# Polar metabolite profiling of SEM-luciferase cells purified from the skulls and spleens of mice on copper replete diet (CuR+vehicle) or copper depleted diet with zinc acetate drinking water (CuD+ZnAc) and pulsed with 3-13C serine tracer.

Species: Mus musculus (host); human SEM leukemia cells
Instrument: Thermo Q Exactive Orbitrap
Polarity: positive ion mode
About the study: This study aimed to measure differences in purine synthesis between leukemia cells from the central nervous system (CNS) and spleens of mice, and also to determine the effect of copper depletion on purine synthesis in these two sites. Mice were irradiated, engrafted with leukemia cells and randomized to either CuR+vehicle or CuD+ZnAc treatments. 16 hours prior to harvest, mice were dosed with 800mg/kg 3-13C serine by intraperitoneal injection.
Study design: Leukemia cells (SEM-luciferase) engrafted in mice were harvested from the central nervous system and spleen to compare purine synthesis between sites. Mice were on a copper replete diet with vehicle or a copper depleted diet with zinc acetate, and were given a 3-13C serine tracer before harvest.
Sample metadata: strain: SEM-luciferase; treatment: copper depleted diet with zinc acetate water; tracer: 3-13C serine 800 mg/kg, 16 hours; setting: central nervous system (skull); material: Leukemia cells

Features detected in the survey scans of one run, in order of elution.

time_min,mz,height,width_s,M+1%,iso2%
11.32,100.024,8.9e4,9,-,-
11.34,213.034,8.3e5,13,12,13
11.34,175.143,5.3e5,19,-,-
11.34,82.013,5.2e5,15,-,-
11.34,117.113,3.1e5,17,-,-
11.34,265.968,1.5e5,10,-,-
11.34,156.990,1.2e5,12,-,-
11.34,315.056,1.2e5,15,-,-
11.34,231.041,1.1e5,7,-,-
11.34,344.975,9.2e4,8,-,-
11.36,236.047,8.1e5,13,11,14
11.36,141.050,6.8e5,17,-,-
11.36,165.067,5.6e5,16,-,-
11.36,217.004,3.9e5,16,-,-
11.36,366.048,2.8e5,16,-,-
11.36,207.107,2.2e5,16,-,-
11.36,292.992,1.8e5,13,-,-
11.36,160.180,1.2e5,106,-,-
11.36,166.045,1.2e5,43,-,-
11.36,247.050,1.1e5,9,-,-
11.36,251.969,1.1e5,12,-,-
11.36,143.048,1.0e5,13,-,-
11.36,264.046,9.0e4,16,-,-
11.36,84.011,8.9e4,5,-,-
11.36,169.045,8.8e4,9,-,-
11.38,254.056,2.6e5,14,-,-
11.38,226.068,9.3e4,21,-,-
11.40,119.085,1.7e5,17,-,-
11.40,153.998,1.1e5,8,-,-
11.40,591.059,1.1e5,10,-,-
11.42,278.077,8.3e4,10,-,-
11.44,712.332,1.1e5,16,-,-
11.44,830.644,1.1e5,17,-,-
11.46,590.055,4.8e5,14,-,-
11.46,124.041,3.7e5,9,-,-
11.46,766.745,1.7e5,42,-,-
11.46,472.311,1.2e5,153,-,-
11.46,228.118,9.8e4,29,-,-
11.48,358.081,1.2e5,48,-,-
11.48,489.936,1.0e5,9,-,-
